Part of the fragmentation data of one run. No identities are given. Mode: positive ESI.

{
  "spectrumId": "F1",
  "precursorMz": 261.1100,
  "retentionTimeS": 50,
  "peaks": {"84.9577": 17,"86.0960": 15,"99.0435": 12,"114.0826": 11,"131.0580": 12,"155.0024": 30,"173.0168": 22,"176.9797": 11,"182.1173": 20,"191.0232": 24,"193.0050": 23,"200.1289": 89,"218.1376": 22,"219.0177": 19,"228.1222": 27,"246.1351": 100,"248.1528": 10,"261.1116": 53}
}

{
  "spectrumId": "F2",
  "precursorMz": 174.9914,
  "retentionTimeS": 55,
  "peaks": {"84.0484": 10,"84.9589": 100,"86.0916": 18,"86.9801": 14,"88.9435": 12,"92.0579": 9,"97.0743": 14,"98.1060": 20,"113.0610": 14,"115.0354": 14,"119.0016": 9,"120.9876": 18,"133.0741": 20,"140.9885": 15,"141.9897": 18,"158.0574": 15,"165.0091": 35,"166.0112": 10}
}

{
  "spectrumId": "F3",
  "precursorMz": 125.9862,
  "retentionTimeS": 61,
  "peaks": {"79.0178": 6,"81.0315": 5,"83.0485": 6,"84.9583": 100,"85.9622": 5,"88.9531": 7,"95.0157": 8,"97.0061": 7,"98.0634": 6,"101.0195": 8,"102.9457": 4,"106.9415": 5,"109.0275": 14,"110.0301": 5,"110.0595": 4,"115.0263": 5}
}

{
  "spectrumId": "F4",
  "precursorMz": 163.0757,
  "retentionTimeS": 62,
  "peaks": {"76.9526": 6,"84.9593": 100,"87.0792": 6,"102.9677": 10,"105.0339": 65,"105.0574": 6,"118.9435": 6,"120.0796": 6,"122.0204": 9,"126.0429": 9,"128.9388": 8,"130.9987": 6,"131.0353": 10,"134.9421": 6,"145.0196": 11,"146.0236": 6,"149.0442": 6,"163.0771": 85}
}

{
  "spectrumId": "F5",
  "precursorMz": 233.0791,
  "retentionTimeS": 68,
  "peaks": {"84.9588": 18,"90.0551": 4,"97.0608": 4,"105.0332": 4,"106.0344": 6,"117.0959": 4,"125.9842": 8,"137.0577": 3,"143.9987": 4,"144.9602": 4,"146.9741": 4,"162.9713": 12,"174.9940": 5,"177.0130": 4,"190.9584": 5,"193.0060": 4,"212.1085": 4,"233.0809": 100}
}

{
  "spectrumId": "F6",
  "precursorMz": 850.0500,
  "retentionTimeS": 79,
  "peaks": {"125.9914": 9,"173.9939": 7,"210.8845": 7,"237.9683": 7,"248.1754": 11,"259.0146": 11,"310.9401": 8,"317.9464": 7,"352.0483": 8,"496.0290": 7,"543.9625": 7,"560.0228": 11,"563.9612": 14,"605.8130": 8,"675.9993": 10,"695.9769": 7,"808.0032": 100,"808.9963": 11}
}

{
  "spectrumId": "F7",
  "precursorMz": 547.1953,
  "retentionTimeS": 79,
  "peaks": {"105.0308": 5,"149.0575": 5,"222.0411": 6,"231.0319": 5,"233.0811": 21,"235.0870": 4,"240.2965": 6,"245.9407": 7,"261.1110": 5,"321.2061": 6,"337.1063": 100,"337.1658": 4,"338.1055": 9,"352.9932": 6,"358.9216": 6,"419.3450": 10,"425.0647": 4,"457.0806": 5}
}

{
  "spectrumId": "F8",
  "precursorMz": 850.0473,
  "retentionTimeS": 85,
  "peaks": {"155.9835": 10,"210.9153": 11,"221.9861": 11,"226.9171": 11,"228.8957": 13,"236.9619": 10,"238.9529": 14,"245.9361": 19,"246.9299": 11,"430.0856": 15,"589.2892": 11,"620.8320": 11,"675.9763": 16,"677.9866": 10,"807.9043": 12,"807.9961": 100,"808.9957": 16,"810.0283": 19}
}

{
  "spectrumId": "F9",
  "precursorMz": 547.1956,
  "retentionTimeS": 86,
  "peaks": {"160.9833": 13,"197.0138": 8,"210.8876": 9,"233.0757": 20,"247.9790": 7,"248.9675": 9,"262.7881": 7,"267.1624": 10,"330.7764": 7,"337.1109": 100,"337.2036": 9,"340.4032": 7,"342.9683": 11,"386.3715": 8,"400.1771": 7,"415.1698": 10,"437.0208": 12,"439.0433": 12}
}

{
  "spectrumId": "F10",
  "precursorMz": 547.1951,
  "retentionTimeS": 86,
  "peaks": {"149.0105": 9,"169.0853": 9,"206.1955": 7,"233.0827": 19,"239.9711": 6,"294.9193": 7,"313.0109": 11,"316.1184": 7,"337.1062": 100,"338.1089": 24,"345.9975": 8,"356.9669": 10,"372.0196": 6,"372.9037": 11,"406.0482": 8,"411.8559": 7,"425.4642": 8,"449.4361": 7}
}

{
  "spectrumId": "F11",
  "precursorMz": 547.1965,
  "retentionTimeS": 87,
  "peaks": {"165.0463": 6,"180.9120": 4,"197.0079": 5,"233.0789": 13,"259.0896": 5,"336.0625": 7,"337.0449": 5,"337.1075": 100,"337.3285": 5,"338.1042": 11,"360.9857": 4,"370.0465": 5,"385.7336": 4,"387.9249": 6,"446.8969": 6,"500.1976": 5,"526.5060": 5,"544.9103": 7}
}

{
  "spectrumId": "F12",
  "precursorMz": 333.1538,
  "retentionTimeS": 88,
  "peaks": {"79.8854": 2,"95.0458": 2,"100.9913": 2,"105.0334": 28,"106.0366": 3,"110.9174": 3,"111.1204": 2,"122.1036": 2,"143.0011": 2,"148.8345": 2,"149.0604": 100,"150.0624": 14,"160.9900": 2,"166.9745": 2,"167.0020": 2,"194.0498": 2,"231.1002": 2,"241.0505": 2}
}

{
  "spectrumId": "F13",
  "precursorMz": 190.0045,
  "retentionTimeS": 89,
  "peaks": {"83.0846": 7,"84.9590": 100,"86.0947": 9,"102.9704": 20,"111.0441": 8,"121.9578": 7,"125.9859": 11,"130.9623": 9,"131.0707": 8,"132.1051": 9,"134.9722": 7,"139.0303": 10,"145.9694": 8,"148.9840": 8,"152.9518": 8,"162.9707": 23,"163.0271": 11,"168.9716": 7}
}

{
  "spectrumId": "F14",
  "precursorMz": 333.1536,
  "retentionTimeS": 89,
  "peaks": {"77.0361": 3,"105.0333": 18,"130.0838": 1,"149.0288": 1,"149.0605": 100,"149.1024": 1,"150.0627": 14,"151.0657": 1,"151.9652": 1,"154.9919": 1,"204.9274": 1,"236.9736": 1,"260.2068": 1,"268.9991": 2,"289.0622": 1}
}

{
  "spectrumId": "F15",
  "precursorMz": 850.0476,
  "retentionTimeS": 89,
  "peaks": {"106.0225": 11,"165.9457": 9,"227.9220": 8,"232.9189": 8,"236.9594": 13,"246.9205": 11,"292.0229": 11,"299.9255": 11,"301.3647": 13,"318.7976": 12,"543.9579": 10,"562.7480": 9,"652.8642": 10,"655.9673": 13,"656.0286": 11,"675.9879": 24,"807.9976": 100,"808.9908": 15}
}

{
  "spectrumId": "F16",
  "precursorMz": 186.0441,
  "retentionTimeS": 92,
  "peaks": {"81.0700": 7,"84.9598": 100,"87.0269": 13,"102.9720": 11,"113.9594": 7,"115.9625": 6,"116.9694": 11,"118.9410": 6,"119.9769": 8,"124.0324": 6,"125.9860": 18,"131.9766": 6,"159.9732": 8,"162.0134": 6,"163.0081": 11,"163.0325": 6,"181.9454": 6,"181.9721": 11}
}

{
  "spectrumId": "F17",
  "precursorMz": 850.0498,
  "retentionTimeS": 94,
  "peaks": {"227.9220": 6,"228.9139": 4,"247.9382": 4,"248.9336": 4,"254.9687": 6,"264.9300": 5,"300.9034": 5,"303.3792": 6,"372.0809": 7,"451.9079": 7,"521.0202": 6,"584.0136": 7,"675.9821": 11,"775.1684": 6,"808.0035": 100,"809.0071": 14,"810.0233": 11,"850.0547": 9}
}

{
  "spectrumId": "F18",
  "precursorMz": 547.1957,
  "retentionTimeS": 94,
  "peaks": {"229.0834": 6,"233.0791": 20,"234.0791": 10,"249.9023": 6,"291.0396": 6,"315.0122": 8,"319.0922": 6,"326.9991": 11,"337.1065": 100,"337.9755": 8,"338.1044": 42,"339.0801": 10,"379.7536": 7,"385.0314": 6,"401.0342": 6,"417.1651": 6,"426.0707": 6,"454.0938": 6}
}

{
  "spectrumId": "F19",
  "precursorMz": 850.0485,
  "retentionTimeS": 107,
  "peaks": {"217.9640": 8,"227.9259": 9,"233.0820": 8,"235.9724": 7,"245.9362": 14,"248.9180": 13,"347.8986": 8,"373.0758": 7,"431.9433": 14,"441.9845": 8,"471.9709": 9,"499.3592": 11,"621.8315": 8,"628.0340": 8,"675.9857": 26,"676.9980": 11,"808.0020": 100,"809.0202": 15}
}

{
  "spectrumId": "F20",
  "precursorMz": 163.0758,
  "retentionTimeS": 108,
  "peaks": {"81.0675": 5,"84.9589": 63,"96.0478": 5,"102.9665": 5,"105.0336": 59,"106.9927": 7,"117.0215": 5,"127.0370": 9,"127.0690": 6,"134.9741": 7,"144.9929": 11,"145.0388": 8,"146.0241": 8,"146.0581": 5,"146.0824": 6,"153.0224": 7,"156.9837": 6,"163.0772": 100}
}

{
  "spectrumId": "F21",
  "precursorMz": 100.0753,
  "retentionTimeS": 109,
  "peaks": {"97.0327": 19,"100.0746": 100}
}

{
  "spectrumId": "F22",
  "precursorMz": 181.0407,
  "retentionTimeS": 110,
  "peaks": {"88.9326": 10,"97.9668": 34,"106.9483": 9,"113.9613": 32,"116.0194": 14,"118.9436": 10,"120.0886": 11,"131.9791": 23,"132.9494": 11,"140.9566": 13,"141.9592": 100,"143.8696": 10,"157.9736": 19,"159.9683": 30,"163.0271": 11,"163.1122": 7,"170.9824": 10,"181.0371": 10}
}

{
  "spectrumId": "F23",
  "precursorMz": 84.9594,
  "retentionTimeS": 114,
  "peaks": {"84.0428": 14,"84.0815": 21,"84.9595": 100,"85.0628": 6}
}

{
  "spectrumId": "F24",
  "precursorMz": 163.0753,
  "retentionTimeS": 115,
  "peaks": {"84.9604": 85,"85.0308": 6,"88.9063": 5,"91.0534": 11,"94.9952": 10,"98.9621": 8,"102.9709": 8,"105.0326": 35,"107.0615": 12,"131.0521": 11,"136.9537": 10,"145.0226": 7,"163.0791": 100}
}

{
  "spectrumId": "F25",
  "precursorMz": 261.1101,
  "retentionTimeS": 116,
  "peaks": {"84.9607": 98,"105.0349": 52,"115.0089": 52,"119.9900": 56,"125.0646": 51,"136.9560": 49,"138.9940": 36,"154.0188": 100,"169.0868": 62,"174.1098": 41,"177.9984": 75,"185.9840": 43,"207.1301": 54,"230.9957": 38,"241.7281": 72,"242.1389": 75,"243.1342": 48,"247.0157": 61}
}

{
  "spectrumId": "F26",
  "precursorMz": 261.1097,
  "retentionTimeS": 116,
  "peaks": {"84.9613": 45,"89.9408": 58,"96.9951": 52,"98.9764": 55,"115.9411": 50,"131.0036": 100,"132.9962": 47,"143.0434": 55,"149.0105": 44,"155.0012": 58,"159.9698": 55,"165.0043": 78,"198.9722": 97,"209.0323": 64,"214.1491": 44,"218.9640": 47,"232.0361": 42,"232.1109": 83}
}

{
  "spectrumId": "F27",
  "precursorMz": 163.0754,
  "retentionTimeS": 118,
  "peaks": {"77.0371": 9,"78.9985": 10,"84.9331": 8,"84.9586": 100,"95.0485": 11,"99.0086": 6,"100.9680": 6,"102.9707": 24,"105.0320": 19,"105.9989": 9,"106.0392": 8,"114.9558": 5,"121.9984": 7,"127.0777": 18,"128.9925": 7,"131.0716": 9,"145.1172": 8,"163.0770": 56}
}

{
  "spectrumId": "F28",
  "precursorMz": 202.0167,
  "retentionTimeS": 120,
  "peaks": {"84.9609": 100,"97.9670": 40,"100.9646": 13,"118.9407": 21,"125.8738": 12,"134.9828": 11,"136.9556": 43,"137.0955": 15,"141.9590": 41,"142.9550": 14,"147.0344": 18,"147.0830": 11,"148.0616": 13,"156.9702": 16,"159.9721": 12,"160.9867": 14,"169.0846": 11,"181.0217": 15}
}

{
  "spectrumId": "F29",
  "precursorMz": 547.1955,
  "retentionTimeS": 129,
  "peaks": {"130.8918": 6,"153.0190": 6,"157.0860": 7,"202.9355": 6,"206.9438": 6,"233.0789": 27,"301.0091": 7,"321.2043": 6,"337.1054": 100,"338.1094": 25,"347.1846": 7,"390.0334": 6,"402.4580": 7,"402.9931": 6,"427.0497": 6,"439.9295": 7,"475.0068": 7,"501.0944": 5}
}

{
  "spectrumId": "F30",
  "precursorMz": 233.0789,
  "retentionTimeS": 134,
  "peaks": {"84.9589": 22,"100.9681": 4,"105.0357": 5,"106.0745": 4,"125.9879": 11,"128.9859": 5,"138.0645": 4,"143.9960": 9,"144.1010": 4,"163.0315": 8,"168.9847": 3,"175.0157": 4,"193.0034": 5,"199.1112": 3,"208.9680": 6,"211.0121": 6,"215.0266": 7,"233.0811": 100}
}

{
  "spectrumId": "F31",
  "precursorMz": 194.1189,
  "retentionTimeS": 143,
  "peaks": {"84.9589": 16,"107.0450": 14,"108.0628": 11,"118.9460": 18,"120.0446": 13,"123.0928": 13,"131.0513": 11,"132.0837": 14,"135.0435": 46,"136.9651": 10,"138.9854": 10,"146.9772": 13,"146.9967": 10,"154.9589": 8,"164.9844": 19,"166.9879": 17,"174.0746": 12,"194.1200": 100}
}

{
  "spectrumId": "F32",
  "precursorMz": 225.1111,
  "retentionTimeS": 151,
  "peaks": {"79.0603": 8,"105.0331": 8,"113.1017": 6,"119.0496": 7,"119.0726": 13,"125.0891": 7,"149.0577": 6,"164.0472": 9,"171.0992": 7,"177.0291": 8,"179.7909": 7,"189.0685": 7,"203.1688": 7,"206.0855": 7,"206.1159": 42,"207.1511": 6,"212.1047": 6,"225.1097": 100}
}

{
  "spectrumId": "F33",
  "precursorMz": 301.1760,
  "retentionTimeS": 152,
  "peaks": {"89.0201": 15,"90.0524": 14,"99.0458": 20,"102.0911": 34,"115.0412": 14,"120.0182": 16,"133.0777": 14,"157.0743": 15,"173.0462": 15,"199.1692": 15,"204.0547": 17,"207.1487": 29,"208.0695": 14,"235.1495": 16,"265.1652": 23,"266.1684": 15,"299.1590": 28,"301.1767": 100}
}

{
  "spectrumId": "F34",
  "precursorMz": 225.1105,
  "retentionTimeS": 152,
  "peaks": {"81.0313": 5,"82.9812": 3,"86.9878": 3,"87.0802": 3,"105.0347": 6,"111.0915": 6,"113.9659": 8,"119.0724": 3,"136.0435": 3,"149.0568": 3,"165.0612": 3,"194.9159": 3,"198.1153": 4,"203.0837": 4,"205.0682": 4,"206.1178": 17,"208.0425": 4,"225.1115": 100}
}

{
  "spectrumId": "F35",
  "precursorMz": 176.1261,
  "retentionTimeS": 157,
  "peaks": {"94.0645": 4,"95.0590": 7,"97.0655": 27,"98.0733": 5,"123.0416": 4,"125.0370": 4,"126.0461": 4,"131.0645": 4,"141.0928": 100,"142.0316": 5,"142.0987": 11,"145.0535": 3,"151.9348": 4,"155.0678": 4,"159.1009": 25,"160.1030": 11,"161.1110": 4,"165.0699": 4}
}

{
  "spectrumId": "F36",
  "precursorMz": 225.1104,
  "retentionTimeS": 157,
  "peaks": {"79.0546": 6,"89.9363": 6,"105.0294": 6,"110.0619": 9,"111.0819": 11,"117.9753": 6,"121.0793": 8,"127.1118": 6,"134.0984": 11,"167.0851": 6,"170.0780": 7,"182.9883": 7,"188.1270": 6,"206.1565": 6,"207.0999": 14,"207.1515": 6,"215.0783": 9,"225.1119": 100}
}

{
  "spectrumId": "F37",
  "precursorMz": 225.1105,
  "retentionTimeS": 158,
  "peaks": {"85.0663": 6,"95.0503": 4,"98.9723": 4,"101.9242": 4,"105.0314": 7,"109.0652": 6,"115.0061": 5,"125.0391": 4,"158.0667": 4,"159.0705": 4,"165.1220": 4,"180.0747": 6,"188.0763": 4,"189.1348": 7,"191.0071": 5,"206.1625": 4,"207.1012": 5,"225.1091": 100}
}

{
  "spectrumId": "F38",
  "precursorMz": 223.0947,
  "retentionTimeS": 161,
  "peaks": {"81.0690": 2,"97.9658": 2,"99.0442": 2,"99.8670": 2,"116.9883": 2,"136.9915": 3,"142.0942": 2,"147.0839": 2,"161.1284": 2,"162.1201": 2,"165.0753": 2,"172.1334": 4,"176.0673": 2,"199.0901": 2,"206.1179": 3,"207.1454": 4,"221.0535": 2,"223.0946": 100}
}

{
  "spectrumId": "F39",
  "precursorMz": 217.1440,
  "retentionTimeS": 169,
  "peaks": {"79.0526": 11,"82.0629": 9,"83.0851": 13,"95.0620": 9,"97.1016": 19,"99.0488": 9,"102.0587": 11,"107.0847": 20,"125.0960": 19,"141.0504": 9,"143.0839": 9,"144.1129": 9,"151.0753": 21,"152.1157": 12,"174.9888": 12,"197.0153": 10,"199.1262": 10,"217.1431": 100}
}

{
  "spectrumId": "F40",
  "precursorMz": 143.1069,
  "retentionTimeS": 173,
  "peaks": {"80.0583": 9,"81.0703": 18,"82.0739": 9,"83.0847": 26,"85.0653": 26,"87.0820": 19,"91.0541": 9,"97.1005": 65,"98.1032": 9,"99.0451": 9,"99.0795": 24,"105.9955": 11,"107.0849": 51,"108.8532": 10,"125.0962": 100,"126.1008": 27,"140.0314": 10,"143.1050": 63}
}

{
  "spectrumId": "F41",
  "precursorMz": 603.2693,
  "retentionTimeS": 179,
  "peaks": {"151.0390": 3,"153.0221": 10,"165.0217": 3,"171.0323": 7,"183.0325": 2,"189.0446": 3,"197.0504": 2,"209.0485": 17,"227.0602": 45,"228.0634": 2,"245.0698": 41,"246.0744": 4,"263.0812": 38,"264.0841": 3,"415.1653": 100,"416.1676": 20,"417.1725": 4,"433.1752": 4}
}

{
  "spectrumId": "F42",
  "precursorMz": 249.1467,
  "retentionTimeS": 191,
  "peaks": {"93.0677": 7,"94.0739": 4,"105.0680": 4,"127.0530": 4,"160.0565": 4,"174.1169": 4,"179.0762": 4,"189.0558": 5,"189.1001": 5,"189.1253": 5,"196.2006": 4,"205.1562": 4,"207.1489": 4,"224.0986": 5,"229.0771": 7,"235.0828": 4,"247.0785": 11,"249.1468": 100}
}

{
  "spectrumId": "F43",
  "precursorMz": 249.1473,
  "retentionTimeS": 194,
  "peaks": {"95.0860": 10,"97.0609": 5,"105.0689": 9,"109.0655": 8,"123.0786": 8,"135.0798": 7,"151.1116": 9,"169.1212": 11,"171.0725": 6,"175.0315": 5,"179.0349": 8,"193.1202": 7,"197.0146": 7,"198.1075": 10,"218.0774": 6,"225.1088": 9,"247.0869": 8,"249.1464": 100}
}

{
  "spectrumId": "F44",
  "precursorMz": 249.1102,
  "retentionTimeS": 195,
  "peaks": {"120.0814": 3,"123.0810": 3,"125.0954": 2,"133.0605": 2,"147.1189": 2,"148.0533": 2,"150.1323": 2,"151.0345": 4,"151.0551": 2,"159.0829": 4,"172.0508": 2,"173.0962": 4,"187.1591": 2,"203.1083": 2,"204.1371": 2,"211.0865": 2,"215.0283": 3,"249.1112": 100}
}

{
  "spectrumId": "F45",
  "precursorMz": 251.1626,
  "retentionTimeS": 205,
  "peaks": {"120.0258": 7,"125.0842": 7,"153.0667": 8,"157.1003": 9,"176.1079": 11,"177.1235": 9,"178.9996": 7,"179.0316": 7,"182.0516": 8,"197.0133": 9,"197.0991": 10,"199.0682": 9,"220.1080": 8,"229.0921": 7,"231.0528": 8,"234.1506": 7,"244.2539": 8,"251.1637": 100}
}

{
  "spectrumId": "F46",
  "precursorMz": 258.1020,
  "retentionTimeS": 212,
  "peaks": {"77.0380": 12,"105.0334": 100,"106.0368": 21,"112.9920": 10,"116.9988": 11,"117.0914": 17,"118.0948": 11,"157.0544": 9,"160.9925": 45,"163.0759": 93,"164.0795": 59,"179.0024": 78,"197.0132": 46,"197.0830": 33,"206.0886": 16,"209.0682": 12,"215.0240": 50,"258.1036": 28}
}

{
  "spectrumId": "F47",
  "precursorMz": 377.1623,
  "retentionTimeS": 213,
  "peaks": {"105.0325": 7,"117.0012": 1,"160.9914": 15,"171.0335": 2,"179.0025": 13,"191.0584": 2,"197.0125": 12,"197.0824": 8,"206.0896": 6,"209.0648": 1,"215.0226": 10,"218.0700": 1,"258.1021": 100,"259.1050": 4,"260.0991": 1,"277.0767": 4,"295.0861": 7,"313.0955": 3}
}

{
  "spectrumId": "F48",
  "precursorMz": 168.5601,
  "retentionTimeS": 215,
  "peaks": {"77.0390": 12,"84.9651": 13,"99.0757": 7,"105.0331": 100,"109.0639": 30,"111.0465": 14,"111.0791": 18,"112.9898": 33,"117.9524": 14,"124.0472": 17,"131.0091": 22,"133.1003": 8,"140.0813": 13,"142.0782": 16,"143.0430": 12,"149.0114": 19,"157.0487": 17,"165.0634": 10}
}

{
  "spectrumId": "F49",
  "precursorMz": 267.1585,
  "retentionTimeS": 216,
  "peaks": {"79.0623": 11,"81.0749": 11,"121.0657": 18,"123.0805": 10,"172.0718": 11,"178.1232": 13,"185.0460": 13,"187.0787": 11,"196.1636": 10,"207.1332": 11,"215.0216": 12,"223.1659": 11,"232.1541": 11,"233.1976": 15,"236.1001": 11,"247.1283": 12,"248.2025": 19,"267.1595": 100}
}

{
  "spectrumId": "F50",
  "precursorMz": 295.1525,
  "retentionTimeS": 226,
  "peaks": {"81.0321": 6,"81.0696": 16,"93.0692": 9,"95.0502": 6,"105.0331": 12,"109.0623": 7,"125.0613": 8,"127.0044": 7,"137.0952": 6,"158.0293": 8,"181.1249": 7,"185.0524": 8,"190.0560": 8,"197.0144": 10,"215.0299": 7,"237.2253": 6,"277.1448": 8,"295.1531": 100}
}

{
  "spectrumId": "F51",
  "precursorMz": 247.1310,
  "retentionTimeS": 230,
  "peaks": {"94.0766": 7,"104.0640": 9,"110.0662": 7,"111.0811": 11,"117.0195": 7,"133.0197": 11,"135.0919": 10,"137.0979": 12,"143.0007": 8,"155.1101": 8,"160.9936": 7,"165.0566": 9,"208.0704": 7,"213.0061": 7,"225.0949": 9,"227.1098": 11,"239.1175": 9,"247.1307": 100}
}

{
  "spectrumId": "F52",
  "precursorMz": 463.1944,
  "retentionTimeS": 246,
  "peaks": {"83.0813": 6,"93.0725": 5,"97.1036": 5,"120.0621": 5,"123.0391": 5,"133.1018": 10,"137.0987": 7,"145.1026": 7,"202.1601": 8,"259.1527": 7,"299.1254": 6,"307.1635": 8,"341.1570": 9,"363.2324": 5,"432.9845": 5,"460.3580": 5,"461.2497": 10,"463.1970": 100}
}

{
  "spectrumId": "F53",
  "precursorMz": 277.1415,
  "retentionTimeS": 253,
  "peaks": {"81.0697": 3,"102.0908": 2,"105.0373": 2,"113.0950": 2,"119.0849": 3,"121.0905": 2,"137.0956": 4,"147.1156": 3,"149.0997": 2,"160.9988": 2,"163.1090": 2,"197.0208": 2,"204.1880": 2,"208.1457": 2,"211.2135": 3,"248.0969": 2,"270.0684": 2,"277.1429": 100}
}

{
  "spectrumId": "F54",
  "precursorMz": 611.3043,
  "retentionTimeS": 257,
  "peaks": {"107.0884": 5,"125.0971": 9,"135.1193": 3,"163.1150": 4,"167.1038": 3,"169.0999": 4,"217.1612": 4,"235.0850": 3,"285.1922": 4,"353.2174": 3,"403.1386": 3,"415.2341": 4,"423.1898": 6,"511.2242": 4,"538.6851": 4,"608.3843": 3,"609.3763": 7,"611.3063": 100}
}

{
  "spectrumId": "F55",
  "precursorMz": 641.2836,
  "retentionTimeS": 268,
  "peaks": {"79.0536": 6,"125.0957": 8,"171.0367": 10,"171.0979": 6,"191.0336": 6,"199.0687": 7,"209.0470": 24,"209.1191": 7,"227.0580": 28,"227.1276": 34,"245.0691": 26,"263.0794": 25,"301.0982": 7,"453.1761": 9,"454.1827": 6,"471.1913": 9,"639.4555": 7,"641.2863": 100}
}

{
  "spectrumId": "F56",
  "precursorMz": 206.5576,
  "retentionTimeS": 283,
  "peaks": {"77.0372": 7,"78.0439": 4,"79.0526": 3,"105.0332": 100,"106.0360": 7,"117.0012": 5,"123.0811": 3,"127.0947": 3,"145.0976": 3,"150.1277": 4,"160.9892": 11,"164.9776": 4,"165.9933": 3,"174.0642": 3,"177.0032": 3,"179.0019": 11,"195.0489": 3,"197.0104": 23}
}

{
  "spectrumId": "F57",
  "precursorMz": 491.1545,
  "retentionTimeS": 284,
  "peaks": {"77.0375": 2,"105.0338": 16,"106.0375": 1,"149.0601": 16,"150.0638": 2,"160.9919": 6,"179.0017": 5,"197.0127": 5,"215.0238": 4,"334.0973": 100,"335.1004": 10,"336.0928": 2,"371.0806": 2,"475.1057": 4}
}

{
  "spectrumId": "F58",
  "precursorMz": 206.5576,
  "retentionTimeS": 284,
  "peaks": {"77.0386": 10,"97.1031": 3,"100.9926": 3,"105.0334": 100,"117.0002": 6,"133.0689": 4,"147.0829": 3,"160.9924": 19,"161.9919": 3,"168.1232": 4,"177.0064": 3,"179.0034": 8,"193.7701": 3,"195.0628": 5,"196.1190": 3,"197.0092": 15,"198.0170": 4,"204.0545": 6}
}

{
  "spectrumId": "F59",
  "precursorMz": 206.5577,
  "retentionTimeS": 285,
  "peaks": {"77.0398": 5,"84.9578": 4,"85.0257": 3,"95.0474": 5,"105.0327": 100,"106.0375": 8,"147.9809": 4,"148.9836": 3,"160.9899": 9,"178.7963": 3,"178.9778": 3,"179.0016": 19,"182.9978": 3,"193.1009": 3,"195.0493": 3,"197.0114": 12,"199.9758": 3,"204.0625": 5}
}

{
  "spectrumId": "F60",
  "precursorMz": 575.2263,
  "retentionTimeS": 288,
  "peaks": {"80.0576": 4,"109.0987": 5,"119.0836": 9,"133.1008": 8,"149.0593": 6,"159.1184": 6,"223.1524": 6,"227.0262": 5,"228.1305": 5,"245.1362": 10,"261.1102": 58,"263.0984": 5,"337.1046": 100,"338.1061": 21,"393.2224": 7,"413.2503": 5,"422.2053": 5,"555.3364": 8}
}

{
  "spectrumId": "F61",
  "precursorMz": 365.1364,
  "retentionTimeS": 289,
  "peaks": {"78.0409": 8,"85.0653": 8,"99.0794": 7,"105.0329": 13,"149.0596": 11,"150.0624": 7,"150.9823": 7,"152.9861": 7,"192.1426": 14,"193.0414": 7,"209.1265": 10,"217.1443": 7,"243.0933": 15,"259.2016": 8,"273.1817": 7,"305.1042": 8,"345.7041": 7,"365.1396": 100}
}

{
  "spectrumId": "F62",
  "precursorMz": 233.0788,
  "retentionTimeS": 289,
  "peaks": {"84.9596": 7,"95.0532": 6,"95.0850": 7,"105.0350": 13,"105.0611": 7,"109.1012": 7,"120.0794": 6,"135.1218": 7,"148.0919": 9,"160.0553": 10,"165.0083": 7,"169.0800": 8,"180.0931": 10,"193.0052": 7,"209.0457": 6,"217.1189": 7,"231.0485": 6,"233.0807": 100}
}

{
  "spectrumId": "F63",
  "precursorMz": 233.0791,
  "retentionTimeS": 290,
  "peaks": {"105.0350": 7,"107.0367": 8,"112.9864": 5,"133.0242": 5,"139.1128": 6,"143.9962": 9,"153.0966": 9,"162.0064": 9,"165.0540": 5,"173.1522": 12,"175.1437": 11,"179.0051": 7,"191.1424": 5,"197.0115": 7,"197.0493": 7,"197.1108": 7,"205.2618": 7,"233.0811": 100}
}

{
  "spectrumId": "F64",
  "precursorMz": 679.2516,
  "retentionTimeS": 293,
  "peaks": {"121.1013": 5,"125.0552": 5,"137.1018": 5,"179.0054": 12,"259.1531": 4,"337.1059": 44,"338.1112": 19,"347.1811": 5,"365.1399": 100,"366.1482": 20,"367.1373": 5,"368.2469": 8,"389.1975": 5,"483.2188": 5,"490.0847": 5,"539.3202": 6,"619.2416": 5,"677.3789": 6}
}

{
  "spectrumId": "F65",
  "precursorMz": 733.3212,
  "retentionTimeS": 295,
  "peaks": {"129.0686": 21,"142.0778": 12,"149.0413": 12,"157.1000": 54,"158.1026": 11,"239.0838": 32,"263.0733": 10,"295.1524": 9,"298.1747": 10,"373.1914": 20,"393.2127": 15,"421.1853": 12,"433.2083": 15,"495.3231": 10,"509.9568": 9,"613.2718": 20,"731.4424": 13,"733.3145": 100}
}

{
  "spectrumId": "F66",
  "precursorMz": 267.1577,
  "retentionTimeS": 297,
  "peaks": {"87.0448": 5,"99.0778": 5,"109.0655": 4,"110.9805": 4,"123.1205": 4,"155.1131": 4,"157.0168": 7,"176.1232": 5,"192.1420": 4,"194.1547": 4,"195.1388": 8,"196.9900": 4,"201.1021": 4,"222.1825": 5,"239.1354": 5,"251.2096": 8,"262.0609": 4,"267.1595": 100}
}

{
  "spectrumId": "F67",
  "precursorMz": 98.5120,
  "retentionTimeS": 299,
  "peaks": {"78.9976": 8,"87.0037": 100,"88.0042": 19,"92.9483": 6,"96.0091": 37,"97.0085": 20}
}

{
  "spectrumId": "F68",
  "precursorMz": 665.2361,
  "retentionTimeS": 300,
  "peaks": {"89.0591": 3,"95.0858": 2,"165.1228": 2,"169.1026": 2,"175.0921": 2,"200.1081": 2,"215.1383": 2,"218.0152": 2,"263.2096": 2,"271.1567": 2,"274.0441": 3,"337.1074": 58,"338.1107": 10,"351.0491": 3,"351.1209": 100,"352.1220": 11,"352.1838": 2,"408.0554": 2}
}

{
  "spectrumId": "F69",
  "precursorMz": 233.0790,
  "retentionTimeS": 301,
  "peaks": {"84.9582": 73,"101.0221": 100,"102.0285": 39,"109.9271": 29,"113.9606": 35,"119.0475": 76,"125.9910": 34,"137.0294": 37,"145.0174": 33,"149.0734": 32,"152.0418": 53,"175.0899": 35,"179.0060": 33,"180.0006": 42,"191.0281": 32,"193.0042": 79,"208.9888": 27,"215.1164": 53}
}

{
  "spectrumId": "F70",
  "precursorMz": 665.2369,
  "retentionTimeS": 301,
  "peaks": {"87.0471": 3,"89.0594": 5,"120.0540": 2,"124.0832": 3,"133.0865": 6,"177.1149": 5,"210.1188": 2,"261.0497": 2,"309.1997": 2,"337.1053": 69,"338.1094": 16,"339.1118": 4,"351.0318": 2,"351.1206": 100,"352.1227": 23,"353.1247": 2,"422.4774": 2,"663.4494": 2}
}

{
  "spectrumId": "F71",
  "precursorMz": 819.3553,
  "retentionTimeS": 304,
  "peaks": {"89.0617": 14,"133.0864": 15,"162.0922": 8,"169.0982": 11,"175.0741": 8,"183.1231": 15,"184.1170": 8,"322.1718": 8,"339.1752": 14,"459.2289": 19,"496.2738": 11,"519.2531": 15,"530.2387": 8,"563.2054": 9,"640.2902": 8,"816.5256": 13,"816.8087": 10,"819.3503": 100}
}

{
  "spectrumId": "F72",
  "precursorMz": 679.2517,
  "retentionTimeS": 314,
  "peaks": {"137.0273": 1,"227.1326": 2,"231.0690": 2,"317.1785": 1,"335.1474": 3,"335.1900": 5,"336.1906": 2,"337.0588": 3,"337.1044": 100,"337.2054": 1,"338.1091": 16,"353.1989": 5,"364.9769": 1,"365.1373": 56,"366.1408": 11,"659.3394": 1,"660.3339": 1,"677.3432": 4}
}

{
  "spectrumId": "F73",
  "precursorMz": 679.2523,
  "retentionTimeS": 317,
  "peaks": {"89.0604": 1,"179.0056": 1,"211.1723": 1,"277.2197": 1,"334.2066": 1,"335.2123": 1,"336.2263": 1,"337.1063": 100,"337.2017": 1,"338.1111": 15,"339.1080": 3,"365.1370": 60,"366.1434": 10,"367.1433": 1,"388.6748": 1,"513.3265": 2}
}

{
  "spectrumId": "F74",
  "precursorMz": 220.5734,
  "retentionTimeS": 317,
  "peaks": {"77.0370": 9,"86.0581": 7,"95.0480": 11,"105.0317": 100,"107.0843": 14,"117.0728": 7,"144.0805": 10,"160.9956": 31,"163.0260": 8,"163.0793": 10,"168.9548": 10,"170.1262": 10,"179.0011": 41,"182.9936": 10,"191.0540": 7,"197.0177": 24,"197.9830": 9,"215.0255": 23}
}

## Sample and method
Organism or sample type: Homo sapiens
Instrument: maXis
Extract: ethanol extraction
Recent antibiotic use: <6 months
Clinical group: rotavirus vaccine non-responder
Material: stool
Project: CMI - UVA Fecal Metabolomics 10.11.2018
